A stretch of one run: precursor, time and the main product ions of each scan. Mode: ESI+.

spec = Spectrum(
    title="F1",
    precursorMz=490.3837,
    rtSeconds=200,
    peakList=[(71.085, 24), (83.090, 62), (88.118, 27), (89.062, 41), (99.090, 24), (100.113, 883), (111.044, 76), (129.070, 115), (143.068, 35), (149.026, 35), (151.151, 71), (157.089, 73), (212.145, 21), (221.193, 22), (265.145, 47), (270.308, 71), (313.273, 521), (361.190, 248), (414.366, 29), (431.245, 90), (432.378, 150), (455.333, 999), (455.356, 654), (473.280, 273), (473.302, 105), (473.327, 94), (473.351, 431)]
)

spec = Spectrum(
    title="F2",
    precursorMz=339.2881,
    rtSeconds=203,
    peakList=[(59.063, 64), (60.068, 25), (60.086, 30), (69.076, 6), (81.071, 16), (84.083, 8), (98.976, 10), (102.134, 24), (114.963, 16), (154.932, 9), (158.994, 28), (164.923, 13), (196.110, 14), (218.933, 11), (219.014, 54), (219.057, 7), (219.086, 31), (227.092, 31), (256.965, 77), (277.037, 17), (280.163, 8), (298.312, 13), (310.317, 24), (321.262, 15), (321.269, 23), (321.311, 18), (321.329, 38), (339.287, 999)]
)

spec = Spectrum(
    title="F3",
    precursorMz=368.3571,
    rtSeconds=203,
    peakList=[(59.062, 16), (85.065, 41), (88.113, 186), (89.116, 67), (90.089, 15), (90.116, 11), (147.107, 11), (149.018, 8), (149.027, 17), (198.124, 13), (214.160, 10), (307.307, 16), (308.327, 88), (310.309, 23), (310.323, 8), (310.339, 20), (323.316, 95), (333.242, 13), (333.280, 17), (350.226, 17), (350.252, 19), (350.326, 7), (350.341, 46), (350.371, 77), (351.231, 56), (351.290, 27), (351.329, 14), (368.356, 999)]
)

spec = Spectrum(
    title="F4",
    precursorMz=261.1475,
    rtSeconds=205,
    peakList=[(54.992, 279), (98.978, 999), (98.983, 375), (99.978, 502), (99.990, 126), (140.004, 149), (140.011, 446), (141.000, 447), (159.035, 633), (160.011, 476), (160.035, 953), (201.058, 267), (220.056, 186), (226.138, 755), (243.165, 391), (244.201, 785)]
)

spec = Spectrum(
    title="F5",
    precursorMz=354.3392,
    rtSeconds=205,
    peakList=[(55.057, 11), (59.065, 55), (71.044, 9), (71.054, 19), (71.087, 38), (74.100, 10), (81.069, 18), (85.108, 17), (88.108, 31), (102.093, 15), (155.106, 14), (175.131, 22), (203.178, 21), (225.119, 11), (253.217, 24), (270.320, 43), (271.932, 18), (278.279, 25), (281.249, 12), (284.293, 355), (301.288, 26), (308.327, 20), (336.320, 139), (336.363, 412), (337.233, 31), (337.313, 104), (337.331, 38), (354.339, 999)]
)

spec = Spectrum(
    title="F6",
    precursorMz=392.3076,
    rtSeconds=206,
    peakList=[(57.072, 20), (71.088, 38), (113.132, 24), (149.023, 999), (150.026, 526), (167.034, 146), (168.037, 74), (262.152, 26), (279.160, 40), (280.163, 85)]
)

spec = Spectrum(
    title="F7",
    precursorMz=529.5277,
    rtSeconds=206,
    peakList=[(256.263, 999), (409.265, 33), (529.529, 594)]
)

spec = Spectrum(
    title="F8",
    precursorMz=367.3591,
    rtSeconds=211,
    peakList=[(88.113, 999), (89.117, 416), (114.965, 24), (263.019, 21), (280.094, 30), (280.106, 22), (299.304, 31), (301.135, 23), (322.305, 108)]
)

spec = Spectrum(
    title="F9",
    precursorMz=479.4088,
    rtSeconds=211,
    peakList=[(88.113, 999), (89.117, 201), (413.264, 25)]
)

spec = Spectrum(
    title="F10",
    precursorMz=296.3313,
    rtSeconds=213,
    peakList=[(121.029, 30), (149.023, 999), (205.086, 152), (279.160, 163), (296.332, 941)]
)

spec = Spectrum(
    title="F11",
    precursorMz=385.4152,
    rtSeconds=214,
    peakList=[(88.113, 999), (298.310, 207), (299.316, 21), (385.414, 575)]
)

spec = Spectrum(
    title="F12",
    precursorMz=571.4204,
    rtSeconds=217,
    peakList=[(89.061, 20), (133.085, 48), (177.110, 34), (199.128, 14), (265.161, 13), (274.258, 16), (298.314, 9), (299.304, 8), (299.319, 8), (301.140, 20), (339.714, 8), (341.340, 30), (357.149, 7), (385.354, 14), (397.243, 7), (413.264, 189), (428.258, 42), (436.786, 46), (511.070, 14), (511.157, 8), (511.215, 14), (527.210, 8), (554.428, 21), (562.914, 185), (562.937, 27), (563.409, 17), (569.600, 25), (571.428, 999)]
)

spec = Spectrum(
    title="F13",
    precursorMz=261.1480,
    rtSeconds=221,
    peakList=[(88.113, 173), (98.975, 860), (107.052, 445), (135.083, 999), (140.005, 436), (141.010, 73), (159.998, 776), (160.038, 116), (163.111, 392), (178.074, 82), (199.122, 260), (201.024, 174), (201.063, 261), (205.155, 352)]
)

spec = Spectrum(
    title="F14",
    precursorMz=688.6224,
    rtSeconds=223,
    peakList=[(149.023, 53), (298.312, 390), (298.346, 999), (391.286, 129), (392.284, 23), (688.622, 642)]
)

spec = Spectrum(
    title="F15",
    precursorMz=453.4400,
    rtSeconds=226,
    peakList=[(59.063, 193), (88.115, 73), (173.139, 25), (333.128, 35), (421.375, 40), (453.437, 999)]
)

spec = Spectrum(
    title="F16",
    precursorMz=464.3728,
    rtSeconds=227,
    peakList=[(74.098, 630), (88.109, 36), (88.120, 14), (165.091, 30), (292.297, 13), (423.319, 206), (423.345, 40), (429.363, 96), (447.391, 98), (447.417, 49), (464.379, 999)]
)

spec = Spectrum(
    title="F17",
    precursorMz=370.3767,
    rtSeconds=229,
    peakList=[(58.069, 68), (59.062, 432), (88.110, 56), (226.253, 54), (254.281, 130), (296.350, 41), (310.297, 42), (310.317, 84), (312.322, 210), (314.305, 400), (325.330, 107), (335.293, 65), (338.332, 44), (352.312, 89), (352.354, 298), (352.391, 999), (353.294, 258), (353.337, 669)]
)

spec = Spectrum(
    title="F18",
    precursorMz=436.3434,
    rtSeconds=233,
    peakList=[(59.064, 11), (71.086, 13), (113.132, 17), (149.022, 326), (167.034, 69), (195.128, 10), (217.059, 18), (261.050, 16), (261.143, 24), (278.217, 13), (279.161, 57), (349.220, 13), (353.196, 9), (377.127, 61), (383.323, 13), (391.282, 437), (401.296, 18), (418.367, 21), (419.238, 16), (419.326, 18), (419.373, 61), (436.341, 999)]
)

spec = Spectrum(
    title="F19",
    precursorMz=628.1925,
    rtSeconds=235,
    peakList=[(207.032, 69), (223.062, 207), (241.072, 42), (266.998, 164), (281.050, 181), (297.083, 86), (341.016, 150), (355.069, 807), (371.100, 999), (389.109, 23), (429.087, 123), (445.119, 302), (593.140, 31), (593.166, 52), (611.166, 50), (628.194, 900)]
)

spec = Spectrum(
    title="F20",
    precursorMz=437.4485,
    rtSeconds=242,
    peakList=[(58.066, 41), (88.111, 23), (140.141, 59), (150.025, 15), (175.116, 8), (217.048, 18), (235.064, 13), (261.036, 13), (261.055, 13), (279.042, 17), (284.316, 7), (284.332, 22), (324.325, 136), (350.345, 8), (364.353, 45), (377.126, 161), (378.137, 40), (392.300, 12), (395.130, 16), (420.351, 25), (437.446, 999)]
)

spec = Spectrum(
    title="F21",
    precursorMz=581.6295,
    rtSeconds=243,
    peakList=[(184.072, 209), (185.076, 71), (284.330, 999), (285.334, 34), (298.310, 33), (302.136, 51), (563.430, 43), (581.630, 167)]
)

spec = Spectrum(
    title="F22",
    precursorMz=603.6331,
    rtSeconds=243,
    peakList=[(59.063, 20), (284.331, 999), (285.333, 33), (415.337, 53), (527.379, 30), (544.345, 22), (603.632, 336)]
)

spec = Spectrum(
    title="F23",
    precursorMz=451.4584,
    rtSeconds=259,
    peakList=[(58.068, 26), (59.063, 156), (60.065, 28), (60.084, 18), (102.128, 14), (112.093, 10), (140.142, 55), (150.027, 10), (173.126, 6), (280.170, 5), (284.332, 32), (338.345, 10), (364.357, 6), (389.300, 8), (391.178, 8), (391.263, 8), (391.289, 6), (391.350, 11), (392.264, 10), (392.283, 17), (392.306, 10), (393.266, 6), (393.383, 39), (416.351, 9), (419.345, 6), (433.397, 21), (433.423, 8), (451.461, 999)]
)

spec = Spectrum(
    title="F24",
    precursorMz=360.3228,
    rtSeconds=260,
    peakList=[(57.036, 16), (75.048, 11), (88.111, 14), (105.032, 77), (121.063, 18), (145.052, 7), (163.073, 350), (163.096, 11), (214.952, 12), (301.131, 28), (301.145, 174), (302.134, 29), (325.309, 22), (342.319, 15), (343.150, 75), (343.167, 54), (343.215, 115), (343.323, 79), (360.326, 999)]
)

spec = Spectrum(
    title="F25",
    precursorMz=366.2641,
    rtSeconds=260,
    peakList=[(88.113, 999), (279.092, 27), (348.325, 44), (366.264, 322)]
)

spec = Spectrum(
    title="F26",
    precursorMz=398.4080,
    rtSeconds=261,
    peakList=[(59.063, 251), (69.069, 60), (88.116, 53), (100.118, 31), (137.131, 90), (173.036, 40), (174.062, 40), (256.267, 49), (285.336, 35), (310.311, 54), (338.338, 38), (340.346, 166), (340.364, 458), (363.324, 156), (380.402, 210), (381.150, 40), (381.327, 60), (381.372, 385), (398.404, 999)]
)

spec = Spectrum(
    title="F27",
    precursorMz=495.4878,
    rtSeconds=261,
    peakList=[(208.170, 14), (239.213, 8), (270.316, 13), (284.331, 14), (301.144, 8), (308.329, 9), (348.326, 7), (349.329, 8), (349.351, 11), (411.955, 12), (413.267, 365), (434.479, 19), (437.416, 13), (460.444, 13), (477.478, 314), (478.464, 60), (495.489, 999)]
)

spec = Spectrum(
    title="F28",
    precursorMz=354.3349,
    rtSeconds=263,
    peakList=[(59.061, 53), (70.070, 61), (71.090, 97), (88.114, 76), (102.095, 78), (103.075, 89), (175.141, 53), (199.967, 189), (240.267, 62), (254.288, 82), (268.303, 101), (270.278, 118), (270.305, 113), (271.932, 83), (284.285, 56), (284.295, 92), (298.304, 79), (309.295, 51), (310.305, 61), (312.328, 241), (313.331, 661), (324.326, 62), (336.327, 84), (336.363, 999), (336.390, 53), (337.223, 98), (337.323, 174), (338.337, 148)]
)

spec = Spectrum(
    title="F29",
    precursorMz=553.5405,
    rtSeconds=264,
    peakList=[(210.195, 24), (270.307, 23), (283.174, 27), (284.339, 141), (377.276, 32), (413.257, 52), (477.479, 153), (495.442, 32), (495.490, 999), (517.321, 37), (536.433, 26), (536.460, 497), (553.540, 110)]
)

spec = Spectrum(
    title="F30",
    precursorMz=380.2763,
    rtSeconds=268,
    peakList=[(60.084, 45), (102.129, 999), (149.025, 28), (251.050, 47), (279.173, 40), (338.967, 44), (380.278, 396)]
)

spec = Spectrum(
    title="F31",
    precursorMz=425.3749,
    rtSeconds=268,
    peakList=[(88.076, 48), (88.114, 652), (110.062, 16), (138.059, 28), (211.190, 102), (257.126, 25), (313.201, 37), (338.345, 152), (348.322, 49), (348.339, 44), (350.351, 68), (352.360, 178), (365.194, 40), (365.279, 45), (366.334, 60), (366.348, 30), (407.367, 74), (408.374, 148), (425.369, 999)]
)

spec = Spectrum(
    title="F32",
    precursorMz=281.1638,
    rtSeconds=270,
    peakList=[(121.031, 47), (122.033, 50), (123.033, 46), (149.023, 619), (150.027, 846), (151.029, 999), (205.088, 37), (206.094, 25), (207.090, 164), (281.167, 231)]
)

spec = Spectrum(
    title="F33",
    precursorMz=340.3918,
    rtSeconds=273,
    peakList=[(70.068, 24), (254.284, 999), (280.302, 82), (284.293, 38), (296.292, 21), (298.310, 511), (323.324, 26), (340.391, 353)]
)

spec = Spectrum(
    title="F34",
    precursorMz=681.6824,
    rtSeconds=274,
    peakList=[(326.340, 99), (344.352, 367), (354.408, 99), (355.379, 28), (355.411, 38), (356.349, 123), (356.376, 42), (495.258, 22), (496.262, 100), (552.342, 103), (608.387, 160), (608.409, 25), (664.458, 999), (681.680, 135)]
)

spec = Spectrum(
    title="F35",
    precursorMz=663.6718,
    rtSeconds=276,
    peakList=[(191.154, 30), (326.341, 999), (338.346, 25), (338.375, 26), (439.204, 29), (495.275, 66), (551.328, 49), (607.386, 100), (663.676, 188)]
)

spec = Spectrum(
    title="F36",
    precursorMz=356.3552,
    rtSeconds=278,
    peakList=[(59.052, 19), (59.063, 107), (122.100, 7), (142.121, 18), (235.904, 6), (254.285, 67), (270.280, 31), (280.303, 17), (297.335, 13), (298.308, 58), (300.334, 11), (304.319, 7), (310.345, 5), (322.319, 22), (324.323, 9), (338.344, 95), (338.382, 18), (339.345, 272), (356.352, 999)]
)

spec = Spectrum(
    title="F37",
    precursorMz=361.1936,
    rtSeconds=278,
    peakList=[(77.040, 8), (105.069, 8), (155.024, 29), (163.076, 28), (164.077, 11), (175.113, 12), (203.183, 25), (249.069, 352), (301.140, 32), (305.129, 350), (320.299, 36), (344.168, 10), (344.316, 46), (361.193, 999)]
)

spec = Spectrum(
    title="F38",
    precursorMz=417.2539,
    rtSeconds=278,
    peakList=[(155.025, 41), (249.069, 359), (256.203, 25), (305.132, 374), (361.192, 999), (400.339, 25), (417.254, 971)]
)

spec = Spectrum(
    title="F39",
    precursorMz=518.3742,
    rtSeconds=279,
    peakList=[(249.066, 49), (305.128, 79), (361.192, 455), (381.309, 25), (417.255, 348), (473.318, 841), (518.371, 999)]
)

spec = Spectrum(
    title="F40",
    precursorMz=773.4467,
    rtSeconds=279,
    peakList=[(301.142, 71), (353.251, 23), (495.299, 999), (773.454, 454)]
)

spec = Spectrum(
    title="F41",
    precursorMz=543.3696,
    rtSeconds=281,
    peakList=[(71.061, 26), (225.000, 70), (508.355, 70), (543.374, 999)]
)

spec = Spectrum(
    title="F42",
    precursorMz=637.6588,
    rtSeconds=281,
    peakList=[(223.051, 33), (270.311, 23), (271.205, 30), (312.328, 83), (326.287, 113), (326.340, 999), (326.381, 154), (335.172, 25), (340.371, 20), (340.415, 20), (509.185, 86), (565.246, 115), (565.275, 36), (602.472, 54), (602.521, 20), (620.514, 41), (621.309, 994), (637.667, 375)]
)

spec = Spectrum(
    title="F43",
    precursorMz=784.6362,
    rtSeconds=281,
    peakList=[(184.073, 49), (305.126, 50), (361.186, 112), (361.203, 155), (393.307, 104), (394.307, 52), (417.260, 294), (417.288, 29), (473.319, 999), (784.637, 857)]
)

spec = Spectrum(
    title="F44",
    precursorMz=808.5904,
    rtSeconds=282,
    peakList=[(191.107, 12), (213.163, 22), (239.138, 10), (253.196, 42), (271.206, 10), (275.166, 14), (311.203, 15), (325.255, 13), (335.237, 59), (353.248, 253), (371.261, 283), (389.272, 193), (497.292, 14), (515.287, 14), (533.319, 29), (611.491, 26), (629.511, 119), (629.556, 13), (755.552, 12), (773.557, 488), (773.596, 57), (790.540, 30), (791.579, 91), (808.598, 999)]
)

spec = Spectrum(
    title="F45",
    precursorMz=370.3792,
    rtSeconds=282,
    peakList=[(58.070, 9), (59.063, 403), (59.084, 11), (109.105, 16), (121.062, 8), (123.117, 12), (149.131, 18), (201.970, 50), (227.140, 17), (282.313, 108), (312.327, 186), (312.352, 26), (352.352, 60), (352.385, 14), (352.400, 14), (353.341, 119), (353.360, 18), (370.379, 999)]
)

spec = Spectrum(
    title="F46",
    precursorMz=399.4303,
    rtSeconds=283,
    peakList=[(59.060, 58), (59.066, 54), (69.074, 31), (71.086, 24), (85.104, 35), (88.074, 26), (88.113, 999), (102.131, 150), (129.056, 133), (131.076, 43), (137.129, 22), (145.111, 34), (173.094, 25), (175.016, 87), (199.067, 126), (255.195, 225), (298.312, 311), (299.157, 32), (317.112, 100), (326.335, 102), (338.971, 190), (340.347, 69), (341.361, 52), (350.345, 35), (367.384, 36), (382.298, 129), (382.367, 91), (382.381, 73)]
)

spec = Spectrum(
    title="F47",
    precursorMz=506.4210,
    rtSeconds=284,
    peakList=[(88.113, 512), (265.062, 49), (321.103, 24), (321.123, 155), (377.188, 553), (433.243, 344), (448.422, 28), (489.312, 999), (506.416, 641)]
)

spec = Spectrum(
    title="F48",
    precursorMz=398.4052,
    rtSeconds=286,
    peakList=[(59.062, 112), (59.074, 24), (67.061, 17), (83.048, 51), (173.051, 55), (240.233, 32), (254.262, 33), (254.297, 22), (282.318, 358), (282.338, 35), (284.295, 59), (322.354, 50), (324.327, 75), (339.357, 38), (340.355, 26), (340.375, 38), (342.313, 64), (342.334, 321), (357.150, 66), (366.355, 33), (366.371, 222), (380.361, 14), (380.382, 135), (380.406, 61), (381.366, 533), (398.399, 999)]
)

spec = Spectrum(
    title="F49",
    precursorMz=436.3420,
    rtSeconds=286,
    peakList=[(57.073, 56), (71.090, 77), (85.102, 34), (122.099, 21), (127.143, 36), (127.154, 21), (149.023, 641), (167.037, 64), (261.143, 71), (275.162, 152), (279.167, 32), (293.166, 54), (376.309, 61), (377.126, 129), (378.377, 25), (391.288, 482), (391.317, 37), (395.098, 75), (419.318, 986), (419.362, 26), (419.385, 78), (436.348, 999)]
)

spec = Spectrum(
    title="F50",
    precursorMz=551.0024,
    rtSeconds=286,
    peakList=[(58.069, 17), (140.143, 63), (256.264, 43), (494.946, 117), (550.999, 999)]
)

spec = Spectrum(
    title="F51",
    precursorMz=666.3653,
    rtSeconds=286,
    peakList=[(241.182, 31), (301.149, 60), (388.370, 19), (509.159, 33), (509.205, 33), (565.255, 70), (610.396, 24), (621.306, 525), (621.338, 36), (666.365, 999)]
)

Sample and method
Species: Mus musculus
Run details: material: dorsal root ganglia; time: 16 weeks of age; strain: C57BL/6; treatment: high-fat diet plus streptozotocin
Project: Metabolomics Workbench ST000676 - GNPS - Effect of high fat diet and streptozotocin treatment on neuropathy
MassIVE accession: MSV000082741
